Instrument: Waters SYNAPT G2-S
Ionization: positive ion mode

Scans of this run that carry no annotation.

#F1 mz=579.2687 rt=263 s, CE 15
124.006 21
180.070 16
206.090 4
209.063 14
221.074 10
224.098 6
229.133 4
238.099 5
247.111 7
248.095 7
258.110 10
263.104 8
265.123 100
266.124 8
269.111 5
314.157 4
315.126 8
333.147 16
350.174 8
357.116 5
474.262 4
491.284 6
535.282 11
579.262 8

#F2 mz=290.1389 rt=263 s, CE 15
105.069 18
115.056 22
121.065 12
123.052 13
137.056 10
151.047 100
152.027 24
152.035 41
152.051 10
161.062 11
169.058 38
176.046 11
180.071 15
185.021 14
197.081 33
203.073 46
205.052 15
206.084 16
206.089 11
210.224 10
218.054 11
248.124 27
260.115 10
265.122 27
270.122 10
273.079 10
276.119 47
277.123 11

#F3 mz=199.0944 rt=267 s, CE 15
109.053 49
115.057 66
117.056 30
117.936 22
124.071 22
142.075 72
145.106 22
149.041 22
159.120 100
160.034 25
168.032 31
184.071 30

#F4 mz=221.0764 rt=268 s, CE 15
105.067 25
105.072 54
107.083 20
123.906 33
129.063 31
133.063 37
143.073 42
147.029 21
147.117 25
155.091 100
158.901 28
158.968 23
160.092 37
161.023 24
163.916 20
178.028 19
178.032 37
187.060 31
188.148 27
207.116 21
219.070 25

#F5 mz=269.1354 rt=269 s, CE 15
103.939 86
111.009 37
113.867 56
114.928 69
117.006 47
118.088 44
129.068 81
130.048 64
133.165 37
145.950 71
148.940 39
154.067 54
154.083 56
157.100 47
157.883 39
161.977 58
166.829 39
166.934 37
170.028 100
171.874 85
180.806 58
182.069 51
207.032 39
220.278 54
227.103 47
238.728 49
257.864 56
265.723 64

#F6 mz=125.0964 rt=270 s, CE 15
121.129 100

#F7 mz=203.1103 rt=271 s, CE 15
103.055 50
117.069 36
117.975 48
120.985 34
122.949 34
128.060 45
129.071 84
131.087 45
143.083 100
147.045 61
159.090 48
159.116 68
165.055 80
188.107 34
190.977 55

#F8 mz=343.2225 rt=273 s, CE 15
109.051 15
112.110 28
113.005 13
144.103 12
144.964 21
151.012 16
159.964 14
170.955 16
175.010 16
181.064 26
182.116 23
185.016 13
187.076 20
190.834 15
193.967 13
197.093 13
212.834 16
218.148 15
223.099 16
244.157 19
252.842 19
254.065 19
293.154 18
301.759 19
304.741 13
330.997 14
338.265 22
343.222 100

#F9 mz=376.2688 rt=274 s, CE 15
119.087 85
122.092 36
142.933 100
147.998 42
148.005 56
154.005 36
165.013 36
179.147 53
181.100 44
184.049 65
186.060 73
193.058 75
199.107 55
201.063 71
204.069 85
208.885 44
215.067 58
216.831 40
223.184 60
232.018 42
255.099 51
274.971 42
275.098 42
288.058 44
297.176 53
322.991 45
341.119 40
376.267 70

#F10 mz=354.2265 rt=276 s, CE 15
107.085 74
112.991 91
117.061 100
118.070 79
119.854 93
121.065 65
121.999 44
126.973 47
133.103 74
135.018 53
146.072 79
151.008 65
153.090 58
156.090 81
159.114 70
163.980 49
173.027 65
195.068 51
204.091 51
205.049 70
214.117 77
244.050 63
275.132 47
297.153 67
312.128 60
323.073 63
325.093 84
354.227 56

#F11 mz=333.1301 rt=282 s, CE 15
109.862 29
120.079 34
133.981 69
137.059 60
140.919 31
151.007 100
152.902 35
156.077 55
157.031 26
158.099 31
169.017 50
169.034 35
178.965 34
189.940 60
211.068 37
213.056 27
217.011 60
220.849 32
241.103 31
250.887 29
252.964 32
269.206 35
272.036 29
273.131 31
289.165 27
295.090 36
295.100 64
314.350 29

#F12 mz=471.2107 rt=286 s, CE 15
100.078 26
114.126 17
123.055 42
123.058 17
164.919 20
167.093 22
177.053 63
185.045 21
186.068 26
193.098 19
205.049 100
211.000 17
213.134 19
253.037 17
262.079 36
262.110 20
273.118 23
293.888 20
336.678 17
357.759 21
367.693 20
386.161 20
406.719 29
413.401 26
430.267 20
436.024 22
452.525 27
471.213 62

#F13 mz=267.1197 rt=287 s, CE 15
105.070 33
115.052 69
122.972 30
126.052 35
128.061 70
131.088 31
132.903 44
137.044 80
137.062 46
137.965 39
144.094 39
148.923 48
150.917 100
151.900 41
154.850 28
155.085 30
161.999 43
166.932 74
166.937 73
176.070 31
196.925 30
205.102 37
209.081 35
226.004 30
229.848 70
234.096 30
239.088 91
251.187 48

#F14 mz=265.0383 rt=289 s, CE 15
105.040 100
106.034 68
107.019 55
113.022 45
123.894 50
133.914 69
134.906 48
135.051 44
136.066 79
137.081 47
141.921 40
147.000 66
156.060 52
159.118 55
165.023 53
171.791 39
189.033 74
189.892 39
199.794 40
206.764 40
225.161 39
226.951 58
230.192 39
231.014 84
235.278 45
245.112 48
250.147 66
257.057 39

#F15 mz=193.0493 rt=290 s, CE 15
107.048 9
107.053 12
113.966 7
116.935 14
121.064 18
127.040 8
128.064 11
131.962 10
132.065 11
153.020 45
166.797 8
167.090 20
171.083 14
175.114 8
178.080 17
193.051 100

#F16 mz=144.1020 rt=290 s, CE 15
127.052 89
144.102 100

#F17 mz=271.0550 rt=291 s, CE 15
105.067 38
107.048 50
107.088 84
114.984 80
115.056 100
115.945 68
117.056 43
119.018 34
126.972 68
131.087 55
131.992 73
132.901 34
144.077 48
144.888 55
146.995 34
150.939 95
157.878 36
158.101 43
171.998 50
174.000 55
178.010 34
178.035 36
186.093 80
194.915 38
203.120 43
209.941 61
221.012 52
255.278 48

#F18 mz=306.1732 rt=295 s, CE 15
127.027 10
131.977 8
142.075 8
145.063 11
149.902 10
154.021 22
155.015 9
164.069 9
165.023 9
180.103 15
185.893 9
191.002 14
191.124 10
191.982 10
201.091 16
205.051 12
209.875 100
213.056 9
215.092 8
227.884 26
232.097 9
241.018 11
244.115 9
248.908 13
250.899 44
250.906 11
266.974 9
274.089 18

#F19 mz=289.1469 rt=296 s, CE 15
106.068 51
107.986 64
109.104 42
117.002 47
131.047 51
135.044 100
148.054 57
149.067 42
151.989 53
157.899 42
172.990 66
173.061 42
175.060 42
179.032 77
185.928 58
187.112 57
192.212 68
204.833 60
207.000 49
217.984 40
226.081 58
229.868 51
229.879 59
241.046 40
243.082 55
243.102 55
251.981 72
274.047 47

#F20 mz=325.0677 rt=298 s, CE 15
110.979 11
119.015 10
119.020 11
136.077 14
136.931 12
149.029 11
161.027 11
171.021 10
177.056 10
178.080 13
179.039 35
193.055 10
197.048 11
206.977 10
210.104 17
219.067 14
221.083 12
222.091 36
223.064 100
227.057 13
227.888 11
229.107 18
229.895 16
239.078 11
267.076 12
283.086 37
284.086 30
309.181 17

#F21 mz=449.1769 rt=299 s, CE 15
141.015 2
142.079 2
149.059 4
161.133 3
167.010 2
175.008 2
193.052 3
202.089 4
216.150 2
219.944 2
259.060 2
286.121 2
294.023 2
304.961 5
317.003 2
321.096 2
321.140 3
325.988 2
343.685 4
351.795 2
360.266 2
368.007 5
369.746 3
383.781 2
392.885 2
435.011 2
439.390 3
449.177 100

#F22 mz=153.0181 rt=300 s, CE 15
102.045 78
113.963 100
114.967 56
128.062 80
145.067 90
151.054 37
153.014 56

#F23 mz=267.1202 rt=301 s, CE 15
102.876 41
115.848 62
117.071 41
119.046 41
120.047 41
131.969 41
134.987 67
135.136 47
136.121 47
145.101 45
154.079 55
169.177 50
176.883 41
182.804 43
184.992 69
187.932 64
192.915 71
198.103 83
200.088 100
208.866 57
211.152 52
227.941 48
231.841 59
236.890 45
251.180 41
256.851 43
263.010 59
267.122 78

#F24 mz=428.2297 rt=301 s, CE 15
107.082 9
133.983 8
145.103 10
165.071 7
166.094 8
169.009 7
173.994 20
181.082 7
187.009 8
222.117 10
223.006 13
238.976 9
241.052 14
263.864 11
265.127 10
283.795 8
289.112 10
297.956 8
304.081 11
305.246 22
307.351 8
307.872 7
356.697 7
361.019 16
368.006 8
385.391 11
395.015 7
428.228 100

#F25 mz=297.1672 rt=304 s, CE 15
110.975 42
115.056 78
119.087 64
121.063 63
121.099 51
126.096 46
133.909 32
135.047 41
136.022 39
153.016 97
158.993 51
159.985 36
165.022 100
166.938 39
170.994 39
172.078 49
178.083 73
179.910 51
196.077 37
206.017 34
207.007 36
208.244 80
212.937 34
219.007 42
220.992 95
261.047 37
264.102 76
282.245 81

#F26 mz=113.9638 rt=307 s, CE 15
105.900 100

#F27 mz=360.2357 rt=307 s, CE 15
106.038 23
107.086 26
115.052 41
115.075 21
127.117 22
135.114 29
143.089 71
145.103 22
153.131 42
154.128 23
158.037 38
158.103 23
173.099 26
178.225 20
194.105 26
198.132 27
200.112 25
202.996 43
231.997 33
234.267 25
243.043 20
283.847 20
301.907 26
303.063 20
303.299 19
319.159 22
344.127 20
360.235 100

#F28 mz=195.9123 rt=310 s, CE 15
107.088 39
110.934 34
113.967 89
114.007 32
115.985 41
123.042 48
129.071 35
136.019 100
145.816 34
153.064 48
157.983 26
170.107 26

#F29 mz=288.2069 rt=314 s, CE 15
103.042 9
103.094 12
105.033 10
114.896 6
129.078 16
130.083 16
131.982 10
134.893 9
135.094 10
143.021 7
144.102 68
145.106 100
146.098 10
149.095 8
150.918 8
152.064 9
161.086 10
167.144 9
201.091 7
211.877 8
223.926 6
227.125 12
228.131 15
229.135 7
247.882 8
251.104 6
271.108 10
288.210 6

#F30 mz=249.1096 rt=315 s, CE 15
105.034 12
115.055 7
122.977 12
130.907 9
131.087 9
132.903 53
132.977 9
133.910 8
140.073 8
141.932 7
142.173 10
149.907 100
149.975 12
151.904 6
155.081 7
163.212 6
164.061 10
167.917 57
172.045 11
172.924 15
182.954 6
185.928 6
189.119 6
189.128 22
189.164 6
190.931 11
233.122 14
239.092 6

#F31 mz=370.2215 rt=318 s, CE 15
107.086 75
121.087 48
131.082 42
142.077 65
144.105 48
145.103 52
147.117 44
166.081 44
169.902 98
173.095 92
175.103 40
178.028 58
192.922 37
201.069 46
211.131 63
225.160 44
231.065 58
231.118 37
239.080 88
265.136 100
274.014 40
301.147 63
311.139 71
321.268 67
332.065 48
355.095 45
355.106 93
366.153 42

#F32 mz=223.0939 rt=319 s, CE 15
119.087 100
131.047 41
133.914 29
134.977 32
149.906 100
151.922 28
164.990 45
165.026 29
169.932 21
177.056 32
178.078 63
183.828 26
186.984 43

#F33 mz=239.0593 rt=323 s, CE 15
105.031 77
118.084 52
133.907 52
135.871 100
136.917 48
137.041 70
149.910 62
150.944 40
151.915 70
160.988 42
160.996 54
161.123 60
173.004 75
175.113 90
191.002 48
201.024 83
220.118 40
226.083 77

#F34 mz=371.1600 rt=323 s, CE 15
147.998 49
149.131 41
152.114 89
166.002 100
205.090 65
207.070 100
208.109 59
223.806 95
225.138 97
230.986 51
265.126 41
269.881 67
275.137 65
277.338 86
285.065 43
285.825 59
286.886 49
287.115 84
292.119 57
293.833 54
311.115 70
335.165 86
360.778 38

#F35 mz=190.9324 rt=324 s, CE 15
106.031 49
115.053 38
122.970 49
127.057 41
132.962 51
135.041 54
138.067 100
139.057 86
143.068 81
163.108 78
165.068 68
178.077 46

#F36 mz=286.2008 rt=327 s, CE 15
105.000 44
107.083 52
111.044 29
121.982 31
128.063 35
142.078 38
144.102 100
159.081 62
161.998 25
170.206 62
173.165 50
175.072 57
176.886 34
177.972 31
178.963 34
198.068 44
203.988 25
206.004 53
209.878 67
212.867 69
220.759 57
224.974 31
227.882 29
242.105 29
248.138 59
259.066 31
269.190 41
283.160 43

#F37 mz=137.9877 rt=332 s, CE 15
103.055 100
131.219 82

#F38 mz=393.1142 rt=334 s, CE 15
169.074 29
171.859 35
173.107 30
173.969 43
175.992 30
185.133 80
190.004 33
194.001 30
209.876 55
216.102 45
220.988 38
229.106 55
234.009 28
239.058 27
239.102 27
240.011 85
257.110 28
258.001 33
264.088 100
279.110 30
303.337 27
315.105 49
320.178 29
328.952 30
329.029 55
350.961 33
358.308 65
376.935 34

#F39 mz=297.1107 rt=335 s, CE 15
105.071 38
133.069 36
133.911 38
145.066 44
148.997 48
156.076 36
165.965 50
166.935 39
168.980 35
170.979 68
171.114 50
173.027 39
178.085 41
183.111 50
184.096 36
191.075 33
191.855 36
192.021 33
195.071 56
202.124 35
213.126 38
220.071 47
220.863 45
239.061 94
241.106 48
253.092 45
275.080 100
277.156 45

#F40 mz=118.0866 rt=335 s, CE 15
107.147 21
118.086 100

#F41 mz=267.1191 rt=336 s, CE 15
110.975 50
115.052 83
117.069 100
120.973 93
128.987 93
139.930 100
139.951 50
148.919 56
155.918 50
159.011 93
165.051 87
167.087 66
169.065 77
169.101 77
178.950 87
184.039 53
186.921 53
190.876 60
191.089 87
194.032 80
222.123 50
229.064 80
239.098 73
255.088 53

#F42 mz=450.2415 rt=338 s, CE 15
128.061 47
134.067 42
159.088 29
185.132 31
198.986 33
202.836 29
203.145 28
212.072 57
214.916 28
217.001 35
223.186 40
231.047 33
240.078 36
256.090 47
259.131 36
274.146 50
277.139 56
315.097 36
319.262 47
323.142 42
345.119 63
366.323 32
373.115 38
386.166 52
411.832 43
430.182 31
450.237 90
450.246 100

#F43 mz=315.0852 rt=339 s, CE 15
103.054 48
108.969 38
117.068 62
127.055 54
130.885 52
136.019 38
140.917 38
148.077 56
148.926 62
152.904 60
167.197 46
170.060 68
171.078 38
173.099 52
186.148 48
194.007 54
201.129 44
202.130 48
209.135 58
209.941 46
214.920 38
217.964 42
222.088 40
254.054 52
257.089 68
276.135 46
277.110 100
288.957 86

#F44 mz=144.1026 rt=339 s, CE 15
102.976 76
115.058 76
116.062 45
118.064 100
144.099 47

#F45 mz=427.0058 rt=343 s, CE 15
254.172 6
304.088 4
305.091 10
347.050 100
348.056 20
355.999 4
427.008 38

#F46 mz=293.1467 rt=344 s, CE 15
113.964 100
127.983 26
139.999 32
140.922 33
148.000 28
149.098 36
149.183 30
152.045 32
155.083 30
163.008 46
166.936 67
172.869 38
173.079 26
184.001 42
190.090 28
191.075 32
196.042 42
205.119 30
207.038 33
209.937 59
223.102 38
231.080 29
231.942 43
234.123 28
246.129 35
254.112 58
278.060 30
293.144 94

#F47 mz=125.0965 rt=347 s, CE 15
118.962 100

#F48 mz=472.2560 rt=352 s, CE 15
109.981 10
115.056 11
130.050 10
147.996 11
155.065 12
161.106 14
168.059 31
180.099 12
183.996 12
186.067 12
193.101 12
216.025 11
239.132 13
277.182 15
282.153 10
297.134 21
297.162 37
297.168 100
298.170 40
299.093 10
299.176 25
299.183 12
358.986 11
368.145 16
384.043 14
405.114 14
464.218 12
472.261 14

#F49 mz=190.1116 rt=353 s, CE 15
105.066 59
106.117 34
108.940 35
109.065 28
109.944 66
113.041 31
118.927 37
119.085 56
119.899 51
125.941 28
130.007 51
130.079 76
133.099 28
134.102 38
134.888 28
140.883 32
142.072 40
143.112 51
143.117 36
145.172 31
146.040 73
151.834 35
165.016 43
165.983 100
171.870 34
172.054 29
176.937 59
187.191 37

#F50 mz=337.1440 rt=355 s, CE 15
103.052 11
105.070 11
110.060 12
115.054 40
121.066 13
137.083 20
140.061 11
145.103 9
149.088 16
161.035 9
168.069 11
171.043 9
179.064 15
200.054 17
209.083 9
209.100 12
216.067 9
221.068 9
238.075 9
247.100 8
274.150 39
274.156 100
275.163 12
291.085 9
321.170 10
321.207 9
322.184 11
337.143 37

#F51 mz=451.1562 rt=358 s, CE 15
124.073 41
136.059 37
146.096 40
185.984 87
188.026 39
192.023 44
193.108 37
199.063 37
199.100 38
200.115 38
244.026 42
246.060 52
275.130 83
276.164 58
277.172 100
278.144 45
278.180 41
284.129 71
295.024 55
307.162 41
317.047 45
361.260 64
369.114 37
381.278 39
409.250 50
413.265 70
433.264 37
451.151 37
